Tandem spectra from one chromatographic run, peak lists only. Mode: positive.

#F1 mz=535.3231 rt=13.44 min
S above 30% of base peak | 535.324
M 10-30% | 107.086; 148.975; 158.967; 261.117; 279.119; 301.203; 317.060; 360.164
W below 10% | 139.040; 155.035; 182.975; 183.055; 226.060; 232.974; 239.052; 254.921; 255.051; 271.113; 273.102; 294.899; 300.201; 321.183; 326.061; 326.226; 329.240; 333.015; 344.260; 351.230; 355.181; 377.067; 379.058; 399.292; 403.043; 442.991; 531.371

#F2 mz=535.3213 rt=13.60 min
S above 30% of base peak | 535.324
M 10-30% | 301.207; 355.249; 533.248; 533.384
W below 10% | 137.019; 155.032; 163.011; 169.045; 172.044; 178.901; 179.000; 184.059; 199.060; 205.084; 213.005; 225.118; 233.086; 278.191; 283.087; 287.829; 300.926; 302.206; 310.133; 315.153; 323.212; 328.228; 329.046; 337.976; 355.143; 397.140; 398.259; 401.271; 419.150; 467.120; 533.283

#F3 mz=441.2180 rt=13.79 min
S above 30% of base peak | 327.229
M 10-30% | 90.955; 90.976; 111.047; 135.129; 156.996; 159.989; 170.998; 174.042; 179.069; 185.137; 193.006; 203.065; 217.014; 218.034; 235.014; 235.071; 270.310; 273.073; 307.232; 315.178; 317.296; 325.207; 328.231; 329.172; 330.396; 344.229; 360.090; 371.247; 373.232; 374.237; 376.679; 401.279; 422.160; 439.218; 439.314

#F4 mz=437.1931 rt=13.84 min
S above 30% of base peak | 437.190
M 10-30% | 245.066; 301.216; 327.227; 347.216; 396.254; 435.325
W below 10% | 132.993; 163.001; 167.036; 174.990; 175.989; 177.135; 184.975; 188.842; 189.005; 192.777; 197.068; 209.061; 260.043; 267.062; 279.134; 284.018; 305.155; 319.357; 323.005; 325.211; 326.218; 328.095; 334.176; 363.028; 369.251; 375.184; 390.269; 399.295; 435.203

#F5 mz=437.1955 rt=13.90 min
S above 30% of base peak | 437.192
M 10-30% | 116.991; 131.000; 135.003; 157.067; 158.963; 163.008; 184.885; 187.112; 188.046; 205.091; 234.074; 239.089; 255.059; 301.180; 303.131; 323.193; 327.229; 339.189; 371.227; 371.928; 379.214; 391.265; 409.305; 421.252; 435.324; 435.392
W below 10% | 201.063; 203.061; 216.128; 241.051; 243.071; 298.337; 300.080; 316.088; 331.121

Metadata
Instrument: maXis
Sample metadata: run type: blank; method: C18 reverse phase, positive ESI LC-MS/MS
Repository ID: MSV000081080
